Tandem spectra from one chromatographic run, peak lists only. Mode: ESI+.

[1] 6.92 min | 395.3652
150.116; 4 / 253.036; 4 / 279.171; 3 / 295.096; 3 / 331.300; 25 / 332.256; 8 / 348.217; 4 / 349.261; 24 / 350.241; 5 / 376.283; 7 / 377.253; 100 / 378.251; 21 / 379.231; 4 / 380.191; 3

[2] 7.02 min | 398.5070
211.127; 11 / 253.068; 15 / 327.307; 15 / 333.211; 16 / 335.053; 10 / 338.166; 9 / 340.032; 9 / 351.096; 13 / 361.244; 12 / 362.434; 9 / 362.930; 14 / 379.254; 100 / 380.346; 24 / 381.206; 26

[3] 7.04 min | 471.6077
279.104; 13 / 281.140; 12 / 299.114; 13 / 337.133; 13 / 343.155; 9 / 345.191; 10 / 417.154; 20 / 435.211; 61 / 436.230; 23 / 437.235; 34 / 452.208; 27 / 453.233; 100 / 454.197; 27 / 455.204; 58

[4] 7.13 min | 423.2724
293.233; 9 / 305.210; 6 / 341.278; 3 / 359.287; 25 / 360.301; 5 / 377.352; 7 / 378.287; 3 / 387.263; 24 / 388.253; 7 / 403.268; 10 / 404.313; 3 / 405.281; 100 / 406.283; 27 / 407.327; 5

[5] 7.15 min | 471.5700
281.157; 10 / 325.132; 12 / 343.159; 10 / 345.157; 13 / 367.187; 9 / 401.115; 8 / 419.253; 9 / 435.195; 33 / 436.225; 12 / 437.237; 28 / 452.194; 14 / 453.203; 100 / 454.186; 17 / 455.227; 32

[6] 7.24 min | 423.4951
267.166; 3 / 293.229; 5 / 323.184; 2 / 337.181; 7 / 359.264; 4 / 361.282; 6 / 377.285; 3 / 387.240; 8 / 389.323; 10 / 403.280; 8 / 404.281; 7 / 405.305; 100 / 406.284; 29 / 407.250; 27

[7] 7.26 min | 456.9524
281.105; 14 / 299.102; 13 / 311.155; 13 / 315.141; 11 / 351.102; 12 / 403.237; 16 / 409.228; 11 / 419.231; 31 / 421.249; 58 / 422.276; 13 / 437.238; 94 / 438.244; 28 / 439.259; 100 / 440.245; 34

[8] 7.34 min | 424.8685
353.143; 3 / 359.317; 2 / 361.311; 12 / 362.308; 6 / 377.258; 3 / 379.258; 4 / 387.214; 3 / 389.317; 24 / 390.299; 6 / 405.269; 33 / 406.280; 8 / 407.330; 100 / 408.302; 23

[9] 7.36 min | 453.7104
279.148; 17 / 281.088; 7 / 293.115; 15 / 295.073; 8 / 311.133; 7 / 367.137; 8 / 401.213; 8 / 407.225; 7 / 417.178; 20 / 419.194; 18 / 434.148; 9 / 435.197; 100 / 436.259; 33 / 437.255; 42

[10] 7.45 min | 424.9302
293.243; 3 / 295.198; 2 / 335.147; 3 / 361.291; 13 / 362.364; 5 / 377.252; 3 / 379.289; 4 / 387.240; 5 / 389.304; 28 / 390.360; 5 / 405.275; 36 / 406.285; 9 / 407.303; 100 / 408.300; 26

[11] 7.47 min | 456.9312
263.118; 11 / 265.120; 11 / 283.146; 13 / 311.142; 18 / 349.136; 9 / 363.216; 8 / 403.248; 21 / 419.228; 23 / 421.220; 51 / 422.228; 10 / 437.210; 68 / 438.263; 24 / 439.225; 100 / 440.214; 22

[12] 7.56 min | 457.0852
281.150; 6 / 297.111; 8 / 299.140; 6 / 309.145; 8 / 327.171; 6 / 369.145; 13 / 379.176; 7 / 403.226; 8 / 419.218; 26 / 421.231; 29 / 437.216; 100 / 438.229; 33 / 439.241; 80 / 440.214; 18

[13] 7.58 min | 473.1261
269.103; 8 / 285.088; 8 / 297.073; 8 / 337.131; 8 / 399.182; 9 / 401.218; 8 / 417.219; 15 / 435.165; 35 / 436.270; 15 / 437.212; 27 / 453.233; 100 / 454.207; 39 / 455.200; 65 / 456.223; 15

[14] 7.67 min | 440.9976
263.136; 16 / 291.139; 32 / 299.154; 18 / 317.148; 25 / 323.159; 23 / 335.125; 21 / 387.218; 34 / 403.230; 18 / 405.241; 100 / 406.306; 28 / 421.215; 97 / 422.249; 40 / 423.256; 90 / 424.240; 21

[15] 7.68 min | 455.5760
213.084; 8 / 245.136; 8 / 247.072; 8 / 297.120; 9 / 399.139; 10 / 403.223; 13 / 409.168; 14 / 410.277; 10 / 419.233; 31 / 421.211; 22 / 436.199; 21 / 437.197; 100 / 438.209; 32 / 439.231; 26

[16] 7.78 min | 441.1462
179.139; 14 / 255.136; 8 / 267.178; 7 / 281.124; 7 / 323.184; 10 / 351.165; 7 / 387.255; 11 / 403.268; 17 / 405.245; 23 / 411.227; 8 / 421.248; 100 / 422.245; 33 / 423.243; 84 / 424.244; 18

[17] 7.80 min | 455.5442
229.058; 7 / 257.051; 12 / 281.112; 9 / 287.105; 7 / 315.177; 7 / 325.105; 7 / 403.244; 8 / 418.191; 7 / 419.207; 30 / 421.247; 20 / 436.223; 19 / 437.238; 100 / 438.228; 26 / 439.212; 23

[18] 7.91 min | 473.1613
309.152; 11 / 315.216; 10 / 407.128; 17 / 417.137; 11 / 419.137; 15 / 425.208; 25 / 435.260; 31 / 436.322; 12 / 437.209; 59 / 439.195; 12 / 453.233; 100 / 454.212; 49 / 455.199; 90 / 456.180; 17

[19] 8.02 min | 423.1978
227.088; 9 / 243.142; 17 / 307.185; 8 / 323.196; 12 / 335.163; 11 / 339.150; 9 / 351.120; 15 / 353.174; 18 / 377.320; 9 / 387.246; 14 / 403.253; 36 / 404.205; 9 / 405.278; 100 / 406.294; 14

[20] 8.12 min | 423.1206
281.085; 14 / 283.132; 11 / 307.156; 19 / 323.130; 20 / 333.144; 11 / 335.173; 17 / 353.136; 16 / 377.246; 13 / 387.208; 15 / 393.208; 14 / 403.205; 60 / 404.218; 21 / 405.219; 100 / 406.260; 20

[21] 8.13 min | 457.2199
283.136; 9 / 329.174; 12 / 371.109; 8 / 391.266; 9 / 403.224; 9 / 409.181; 9 / 419.225; 31 / 420.233; 9 / 421.226; 36 / 422.227; 11 / 437.225; 100 / 438.230; 32 / 439.231; 68 / 440.190; 15

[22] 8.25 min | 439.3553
243.072; 7 / 271.087; 7 / 287.139; 8 / 297.097; 7 / 301.090; 6 / 323.159; 7 / 351.167; 9 / 369.139; 6 / 403.189; 21 / 405.210; 6 / 420.225; 23 / 421.226; 100 / 422.147; 24 / 423.263; 16

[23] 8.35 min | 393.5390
333.240; 11 / 347.300; 100 / 348.267; 26 / 349.300; 2 / 375.274; 4

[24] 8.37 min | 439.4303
277.103; 6 / 323.165; 6 / 339.191; 9 / 340.206; 7 / 351.168; 8 / 352.085; 7 / 369.087; 11 / 393.147; 6 / 403.208; 17 / 405.250; 8 / 420.223; 17 / 421.253; 100 / 422.242; 22 / 423.237; 22

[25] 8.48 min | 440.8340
265.166; 10 / 291.115; 10 / 299.092; 11 / 351.172; 11 / 369.225; 15 / 387.215; 20 / 393.228; 16 / 395.205; 14 / 403.192; 29 / 405.255; 65 / 421.234; 100 / 422.258; 30 / 423.249; 91 / 424.241; 23

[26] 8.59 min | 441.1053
215.142; 4 / 253.100; 7 / 267.135; 4 / 269.136; 13 / 377.285; 5 / 387.261; 14 / 395.251; 4 / 403.219; 9 / 405.235; 82 / 406.237; 16 / 421.245; 16 / 422.299; 5 / 423.248; 100 / 424.241; 19

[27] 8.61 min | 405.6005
237.082; 4 / 247.103; 43 / 248.108; 4 / 263.107; 16 / 280.040; 6 / 281.103; 8 / 291.149; 6 / 307.170; 6 / 359.282; 100 / 360.259; 25 / 361.146; 9 / 361.383; 5 / 363.278; 8 / 387.217; 40

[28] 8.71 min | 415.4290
115.050; 6 / 117.049; 6 / 119.084; 100 / 120.149; 5 / 127.040; 8 / 133.083; 21 / 246.997; 12 / 259.026; 8 / 277.146; 7 / 279.100; 6 / 295.006; 33 / 296.044; 5 / 397.176; 15 / 398.076; 5

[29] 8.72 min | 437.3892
229.071; 13 / 265.142; 15 / 281.113; 21 / 283.133; 16 / 303.071; 75 / 377.072; 15 / 391.195; 19 / 393.194; 15 / 401.222; 27 / 403.251; 31 / 418.249; 39 / 419.192; 100 / 420.175; 30 / 421.240; 70

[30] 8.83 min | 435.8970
261.071; 27 / 263.125; 17 / 279.072; 42 / 280.069; 14 / 281.146; 30 / 305.085; 14 / 307.142; 14 / 361.220; 13 / 389.160; 17 / 399.144; 17 / 402.177; 19 / 417.197; 100 / 418.169; 29 / 419.179; 13

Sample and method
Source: Fungi
Mass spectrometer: amaZon X
Preparation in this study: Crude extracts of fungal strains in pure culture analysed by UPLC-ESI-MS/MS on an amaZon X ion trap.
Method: UPLC-ESI-MS/MS, amaZon X
Material: crude extract of pure fungal culture
Setting: root endosphere isolate
Study: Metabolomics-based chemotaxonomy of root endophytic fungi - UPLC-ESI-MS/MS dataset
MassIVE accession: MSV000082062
